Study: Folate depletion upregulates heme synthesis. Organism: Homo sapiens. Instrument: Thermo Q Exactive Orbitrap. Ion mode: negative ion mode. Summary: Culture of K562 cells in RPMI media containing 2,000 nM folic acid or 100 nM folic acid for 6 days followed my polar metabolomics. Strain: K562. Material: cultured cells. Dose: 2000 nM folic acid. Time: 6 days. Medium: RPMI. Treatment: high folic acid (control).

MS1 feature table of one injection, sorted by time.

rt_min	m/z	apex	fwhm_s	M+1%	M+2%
2.82	303.072	2.2e5	23	-	-
2.82	233.103	1.8e5	19	-	-
2.82	371.026	1.8e5	15	-	-
2.82	137.024	1.7e5	13	-	-
2.82	191.046	1.6e5	19	-	-
2.82	193.062	1.3e5	13	-	-
2.82	107.061	1.2e5	9	-	-
2.82	142.014	1.2e5	13	-	-
2.82	230.067	1.1e5	23	-	-
2.82	301.020	9.7e4	15	-	-
2.82	223.036	8.2e4	9	-	-
2.82	296.077	8.1e4	9	-	-
2.82	228.088	8.0e4	11	-	-
2.84	335.052	8.2e4	15	-	-
2.85	305.051	8.3e5	15	11	-
2.85	224.020	8.3e5	11	11	-
2.85	121.041	6.6e5	21	-	-
2.85	200.020	6.3e5	13	-	-
2.85	302.052	5.9e5	16	14	-
2.85	195.030	5.2e5	15	-	-
2.85	351.083	4.3e5	12	15	-
2.85	231.014	3.4e5	10	-	-
2.85	239.056	2.9e5	13	-	-
2.85	319.031	2.2e5	14	-	-
2.85	215.056	2.0e5	13	-	-
2.85	252.051	1.8e5	11	-	-
2.85	115.040	1.7e5	17	-	-
2.85	177.040	1.7e5	6	-	-
2.85	338.063	1.6e5	10	-	-
2.85	137.035	1.6e5	9	-	-
2.85	200.056	1.5e5	13	-	-
2.85	144.030	1.3e5	13	-	-
2.85	345.094	1.3e5	15	-	-
2.85	185.057	1.1e5	9	-	-
2.85	249.051	1.1e5	15	-	-
2.85	142.998	1.1e5	11	-	-
2.85	111.020	9.7e4	9	-	-
2.85	100.040	9.6e4	15	-	-
2.85	195.041	8.5e4	11	-	-
2.85	182.009	8.5e4	9	-	-
2.87	343.067	7.9e4	15	-	-
2.89	185.045	7.0e5	11	-	-
2.89	242.067	6.8e5	20	-	-
2.89	217.035	3.1e5	13	-	-
2.89	72.009	1.9e5	11	-	-
2.89	239.536	1.6e5	6	-	-
2.89	360.093	1.1e5	6	-	-
2.89	273.041	1.1e5	17	-	-
2.89	341.063	8.8e4	11	-	-
2.89	234.986	8.5e4	6	-	-
2.91	380.063	1.1e5	17	-	-
2.93	413.084	4.1e5	19	-	-
2.93	213.051	3.9e5	28	-	-
2.93	76.970	3.7e5	161	-	-
2.93	293.040	2.5e5	15	-	-
2.93	243.062	1.7e5	6	-	-
2.93	312.083	1.7e5	5	-	-
2.93	381.046	1.4e5	6	-	-
2.93	225.052	1.4e5	9	-	-
2.93	348.094	1.3e5	6	-	-
2.93	444.098	1.2e5	10	-	-
2.93	369.094	1.2e5	6	-	-
2.93	370.078	1.1e5	12	-	-
2.93	415.088	1.1e5	6	-	-
2.93	361.088	1.1e5	6	-	-
2.93	408.056	1.0e5	6	-	-
2.93	315.083	1.0e5	15	-	-
2.93	264.062	9.7e4	6	-	-
2.93	286.093	9.7e4	13	-	-
2.93	400.089	9.7e4	6	-	-
2.93	311.060	9.3e4	11	-	-
2.93	371.109	8.2e4	9	-	-
2.96	156.991	7.9e5	13	-	-
2.96	156.996	6.4e5	11	-	-
2.96	173.009	4.6e5	34	-	-
2.96	271.065	2.7e5	8	-	-
2.96	340.031	2.6e5	18	-	-
2.96	358.078	2.4e5	37	-	-
2.96	395.073	1.5e5	6	-	-
2.96	314.088	1.4e5	6	-	-
2.96	223.072	1.4e5	14	-	-
2.96	339.200	1.3e5	11	-	-
3.00	165.019	7.2e5	28	-	-
3.00	226.072	7.0e5	11	-	-
3.00	315.035	4.8e5	9	-	-
3.00	356.099	4.1e5	11	-	-
3.00	115.051	3.4e5	13	-	-
3.00	277.056	2.5e5	14	-	-
3.00	577.105	2.5e5	6	-	-
3.00	70.006	2.3e5	15	-	-
3.00	267.062	2.2e5	6	-	-
3.00	343.078	1.7e5	6	-	-
3.00	235.072	1.5e5	15	-	-
3.00	336.083	1.5e5	6	-	-
3.00	281.041	1.5e5	6	-	-
3.03	211.036	3.8e5	30	-	-
3.03	89.024	3.7e5	15	-	-
3.03	194.046	3.4e5	11	-	-
3.03	253.046	3.4e5	5	-	-
3.03	298.076	2.8e5	12	-	-
3.03	239.535	2.1e5	6	-	-
3.03	112.040	1.7e5	11	-	-
3.03	415.099	1.5e5	6	-	-
3.03	227.202	1.4e5	15	-	-
3.07	285.025	5.7e5	18	18	-
3.07	88.004	5.2e5	15	-	-
3.07	443.094	5.1e5	32	-	-
3.07	268.046	4.1e5	18	4	-
3.07	260.041	3.3e5	12	-	-
3.07	419.064	2.7e5	5	-	-
3.07	387.077	2.1e5	16	-	-
3.07	355.078	1.9e5	14	-	-
3.07	245.947	1.7e5	11	-	-
3.07	236.105	1.4e5	6	-	-
3.07	381.047	1.4e5	6	-	-
3.07	281.248	1.3e5	6	-	-
3.07	227.067	1.3e5	6	-	-
3.07	226.044	1.3e5	6	-	-
3.07	329.062	1.2e5	15	-	-
3.07	385.088	1.1e5	6	-	-
3.07	475.121	9.2e4	6	-	-
3.10	200.020	5.6e5	11	-	-
3.10	367.088	4.3e5	11	-	-
3.10	285.081	4.3e5	15	-	-
3.10	311.052	3.0e5	24	-	-
3.10	131.035	2.9e5	26	-	-
3.10	247.046	2.3e5	12	-	-
3.10	199.072	2.2e5	19	-	-
3.10	230.039	1.7e5	6	-	-
3.10	248.041	1.7e5	6	-	-
3.10	100.040	1.6e5	11	-	-
3.10	302.088	1.5e5	13	-	-
3.10	822.581	1.2e5	17	-	-
3.10	263.060	1.2e5	12	-	-
3.10	334.077	1.2e5	13	-	-
3.10	369.057	1.1e5	9	-	-
3.10	259.065	1.0e5	6	-	-
3.10	373.089	9.5e4	15	-	-
3.10	400.052	9.1e4	9	-	-
3.10	359.073	9.0e4	6	-	-
3.10	288.044	8.3e4	19	-	-
3.10	371.110	8.1e4	11	-	-
3.10	410.072	7.9e4	6	-	-
3.10	392.120	7.9e4	13	-	-
3.12	374.073	3.6e5	21	37	-
3.14	310.057	6.5e5	28	-	-
3.14	144.030	5.6e5	15	-	-
3.14	101.032	4.8e5	11	-	-
3.14	384.057	3.2e5	23	23	-
3.14	170.046	2.9e5	13	-	-
3.14	375.057	2.4e5	17	-	-
3.14	238.036	2.1e5	19	-	-
3.14	270.025	2.0e5	15	-	-
3.14	430.099	1.7e5	13	-	-
3.14	335.062	1.7e5	11	-	-
3.14	329.051	1.4e5	12	-	-
3.14	320.062	1.4e5	15	-	-
3.14	248.973	1.3e5	7	-	-
3.14	244.082	1.3e5	9	-	-
3.14	515.067	1.1e5	22	-	-
3.14	146.046	1.1e5	11	-	-
3.14	276.535	1.0e5	11	-	-
3.14	377.073	9.9e4	22	-	-
3.14	299.051	9.6e4	13	-	-
3.14	281.030	9.3e4	6	-	-
3.14	239.019	9.2e4	9	-	-
3.14	230.030	9.2e4	6	-	-
3.14	341.051	8.6e4	6	-	-
3.14	249.025	8.1e4	15	-	-
3.14	414.068	8.0e4	6	-	-
3.16	233.155	1.3e5	9	-	-
3.18	228.015	8.7e5	13	9	-
3.18	139.051	5.6e5	15	-	-
3.18	325.068	4.6e5	16	16	-
3.18	200.056	4.3e5	13	-	-
3.18	95.025	3.6e5	13	-	-
3.18	383.073	2.9e5	15	25	-
3.18	290.052	2.5e5	14	-	-
3.18	554.080	2.3e5	15	-	-
3.18	439.099	1.9e5	15	-	-
3.18	342.047	1.6e5	17	-	-
3.18	271.057	1.4e5	13	-	-
3.18	202.044	1.3e5	32	-	-
3.18	327.083	1.2e5	17	-	-
3.18	458.094	1.2e5	9	-	-
3.18	311.169	9.7e4	13	-	-
3.18	308.089	9.4e4	17	-	-
3.18	342.083	9.3e4	6	-	-
3.18	245.049	9.0e4	6	-	-
3.18	339.200	8.6e4	6	-	-
3.18	236.105	8.3e4	6	-	-
3.18	286.083	8.0e4	6	-	-
3.20	301.068	8.3e4	15	-	-
3.20	409.125	8.2e4	13	-	-
3.21	317.051	6.4e5	17	-	-
3.21	453.029	5.2e5	9	21	-
3.21	123.020	4.0e5	13	-	-
3.21	378.068	2.4e5	16	-	-
3.21	390.068	1.8e5	16	-	-
3.21	194.009	1.2e5	9	-	-
